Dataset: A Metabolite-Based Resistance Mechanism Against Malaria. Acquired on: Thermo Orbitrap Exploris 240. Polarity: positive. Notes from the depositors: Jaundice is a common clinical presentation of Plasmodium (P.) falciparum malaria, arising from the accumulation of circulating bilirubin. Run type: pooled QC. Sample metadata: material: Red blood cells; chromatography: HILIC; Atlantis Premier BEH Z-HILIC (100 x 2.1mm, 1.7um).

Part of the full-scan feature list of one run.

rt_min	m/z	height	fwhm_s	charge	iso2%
7.07	196.094	1.0e5	8	-	-
7.07	139.988	6.7e4	63	-	-
7.07	212.068	5.1e4	7	-	-
7.07	259.022	4.0e4	11	-	-
7.07	585.318	3.8e4	19	-	-
7.09	116.067	3.5e5	4	-	-
7.09	146.081	2.3e5	9	-	-
7.09	64.016	2.0e5	14	-	-
7.09	218.993	1.1e5	10	-	-
7.09	288.051	7.6e4	7	-	-
7.09	249.991	4.2e4	11	-	-
7.09	198.160	4.0e4	11	-	-
7.11	74.078	5.0e5	6	-	-
7.11	158.092	2.2e5	7	-	-
7.11	403.114	1.4e5	7	1	-
7.11	217.995	7.9e4	8	-	-
7.11	174.107	7.7e4	11	-	-
7.11	138.052	7.1e4	6	-	-
7.11	263.082	6.1e4	7	-	-
7.11	310.033	4.3e4	7	-	-
7.11	292.070	4.1e4	7	-	-
7.12	88.075	2.6e5	6	-	-
7.12	170.970	1.6e5	8	-	-
7.12	160.034	1.5e5	7	-	-
7.12	425.096	1.5e5	6	-	-
7.12	186.944	9.0e4	8	-	-
7.12	287.053	9.0e4	8	-	-
7.12	176.008	7.8e4	8	-	-
7.12	731.239	7.3e4	9	1	-
7.12	260.020	7.0e4	10	-	-
7.12	430.113	6.6e4	6	-	-
7.12	283.132	6.5e4	7	-	-
7.12	309.035	6.5e4	7	-	-
7.12	123.091	5.2e4	7	-	-
7.12	289.049	4.4e4	7	-	-
7.12	545.176	4.1e4	4	-	-
7.12	122.084	3.9e4	9	-	-
7.12	540.159	3.9e4	5	-	-
7.14	120.084	3.0e5	9	-	-
7.14	278.117	1.4e5	9	1	-
7.14	408.131	8.7e4	7	-	-
7.14	240.975	7.7e4	8	-	-
7.14	778.515	5.3e4	7	1	-
7.14	225.126	5.2e4	82	-	-
7.14	402.117	4.4e4	7	-	-
7.14	263.073	3.8e4	6	-	-
7.14	276.144	3.8e4	12	-	-
7.15	601.318	1.2e5	6	1	-
7.15	217.996	7.9e4	4	-	-
7.15	261.130	6.5e4	35	-	-
7.15	282.002	4.4e4	10	-	-
7.15	90.976	4.1e4	13	-	-
7.17	203.223	2.1e5	10	-	-
7.17	116.074	2.0e5	8	-	-
7.17	239.977	4.3e4	12	-	-
7.18	255.097	2.1e5	11	-	-
7.18	146.165	1.7e5	17	-	-
7.18	241.147	8.7e4	24	-	-
7.18	263.136	5.9e4	13	-	-
7.18	228.159	5.4e4	11	-	-
7.21	88.076	2.6e5	25	-	-
7.23	64.016	2.4e5	15	-	-
7.23	273.138	1.0e5	5	1	-
7.23	375.321	8.2e4	17	-	-
7.23	287.154	6.9e4	5	-	-
7.23	285.908	6.3e4	4	-	-
7.23	284.911	5.3e4	3	-	-
7.23	158.961	5.0e4	4	-	-
7.25	146.117	4.8e5	5	-	-
7.25	132.102	3.7e5	11	-	-
7.25	90.091	1.2e5	22	-	-
7.25	215.125	3.8e4	19	-	-
7.26	113.107	3.5e5	24	1	-
7.26	69.045	7.7e4	36	-	-
7.28	170.117	3.1e5	8	1	-
7.28	190.143	8.0e4	6	-	-
7.28	166.086	4.8e4	17	-	-
7.29	130.159	4.7e5	24	-	-
7.29	241.162	7.8e4	29	-	-
7.29	144.138	6.6e4	23	-	-
7.29	117.138	6.2e4	23	-	-
7.29	388.317	5.6e4	14	-	-
7.29	159.149	4.6e4	24	-	-
7.31	90.055	1.9e5	44	-	-
7.31	84.081	4.0e4	6	-	-
7.31	162.104	3.8e4	7	-	-
7.32	194.117	4.8e5	21	-	-
7.32	184.094	2.7e5	6	1	-
7.32	284.206	8.1e4	35	1	-
7.32	112.095	7.8e4	82	-	-
7.32	190.126	6.7e4	85	-	-
7.32	198.076	4.1e4	9	-	-
7.32	188.978	4.1e4	87	-	-
7.34	86.908	4.7e5	3	-	-
7.34	255.097	2.1e5	7	1	-
7.34	374.301	1.1e5	14	-	-
7.34	190.979	6.4e4	64	-	-
7.35	240.180	1.0e5	18	-	-
7.35	102.091	9.0e4	10	-	-
7.35	157.133	5.6e4	22	-	-
7.35	143.081	5.0e4	7	-	-
7.35	226.012	4.6e4	69	-	-
7.35	236.149	3.9e4	9	-	-
7.37	132.102	3.4e5	16	-	-
7.37	217.104	1.1e5	20	-	-
7.37	162.119	6.6e4	8	-	-
7.37	214.143	6.2e4	9	-	-
7.37	90.976	5.0e4	13	-	-
7.37	118.122	4.6e4	27	-	-
7.38	219.097	1.8e5	4	-	-
7.38	182.165	9.7e4	24	-	-
7.38	189.123	7.2e4	14	-	-
7.38	143.154	6.0e4	24	-	-
7.38	165.058	5.6e4	9	-	-
7.40	130.159	4.4e5	14	1	-
7.40	173.078	7.6e4	17	-	-
7.40	204.123	7.0e4	8	-	-
7.41	215.139	3.5e5	6	1	-
7.41	146.165	1.1e5	10	-	-
7.43	125.938	1.0e5	8	-	-
7.43	114.091	9.3e4	41	-	-
7.43	127.935	5.4e4	8	-	-
7.43	103.123	5.2e4	15	-	-
7.43	156.149	3.9e4	18	-	-
7.45	115.123	2.6e5	36	-	-
7.45	184.181	1.3e5	39	-	-
7.45	102.128	1.2e5	12	-	-
7.45	415.218	5.2e4	4	-	-
7.45	414.167	3.9e4	4	-	-
7.46	146.165	3.5e5	6	1	-
7.46	305.148	3.1e5	3	-	-
7.46	368.219	1.7e5	11	1	-
7.46	116.107	5.2e4	21	-	-
7.48	246.016	2.3e5	4	-	-
7.48	139.123	2.1e5	77	1	-
7.48	83.060	1.9e5	21	-	-
7.48	76.039	1.7e5	66	-	-
7.48	248.013	9.1e4	4	-	-
7.48	210.196	6.5e4	27	-	-
7.48	258.899	5.8e4	6	-	-
7.48	242.019	3.9e4	6	-	-
7.48	168.872	3.9e4	6	-	-
7.48	251.136	3.8e4	4	-	-
7.49	233.078	4.6e5	10	1	6
7.49	102.091	2.5e5	5	-	-
7.49	230.152	1.8e5	5	-	-
7.49	85.028	1.4e5	4	-	-
7.49	189.052	1.3e5	8	-	-
7.49	246.108	1.0e5	5	-	-
7.49	167.154	8.2e4	75	-	-
7.49	473.323	5.3e4	22	-	-
7.49	268.104	5.1e4	47	-	-
7.51	162.109	5.0e5	5	-	-
7.51	162.106	2.7e5	5	-	-
7.51	202.143	2.6e5	8	1	-
7.51	140.995	2.4e5	4	-	-
7.51	315.156	7.3e4	8	-	-
7.51	289.141	7.1e4	10	-	-
7.51	201.065	5.4e4	4	-	-
7.51	441.261	4.2e4	8	-	-
7.52	277.104	5.0e5	11	1	8
7.52	190.143	2.4e5	6	-	-
7.52	165.054	2.3e5	7	1	-
7.52	203.139	1.3e5	5	-	-
7.52	156.042	1.2e5	10	-	-
7.52	136.075	7.8e4	8	-	-
7.52	357.240	7.7e4	10	-	-
7.52	171.075	7.0e4	8	-	-
7.52	210.089	6.8e4	8	-	-
7.52	266.151	6.7e4	11	-	-
7.52	284.029	6.5e4	5	-	-
7.52	371.255	5.9e4	6	-	-
7.52	401.266	5.6e4	10	-	-
7.52	533.344	3.9e4	13	-	-
7.54	365.157	9.0e4	14	-	-
7.54	347.183	7.9e4	13	-	-
7.54	415.281	7.0e4	12	-	-
7.54	593.837	4.8e4	11	-	-
7.54	429.297	4.7e4	12	-	-
7.54	363.072	4.5e4	5	-	-
7.54	453.209	4.1e4	23	-	-
7.55	530.281	2.4e5	7	1	-
7.55	321.131	1.6e5	16	-	-
7.55	427.913	4.2e4	11	-	-
7.57	503.334	6.1e4	21	-	-
7.57	445.292	5.5e4	14	-	-
7.57	302.987	4.1e4	4	-	-
7.58	459.307	9.1e4	12	1	-
7.58	568.237	7.9e4	7	1	-
7.58	409.183	5.6e4	15	-	-
7.58	206.878	4.8e4	5	-	-
7.60	222.940	2.1e5	5	-	-
7.60	260.896	1.2e5	5	-	-
7.60	344.857	1.1e5	5	-	-
7.60	60.304	9.3e4	6	-	-
7.60	489.318	5.7e4	23	-	-
7.60	547.360	4.4e4	22	-	-
7.60	272.850	4.4e4	10	-	-
7.60	224.938	3.8e4	4	-	-
7.62	264.013	1.2e5	11	-	-
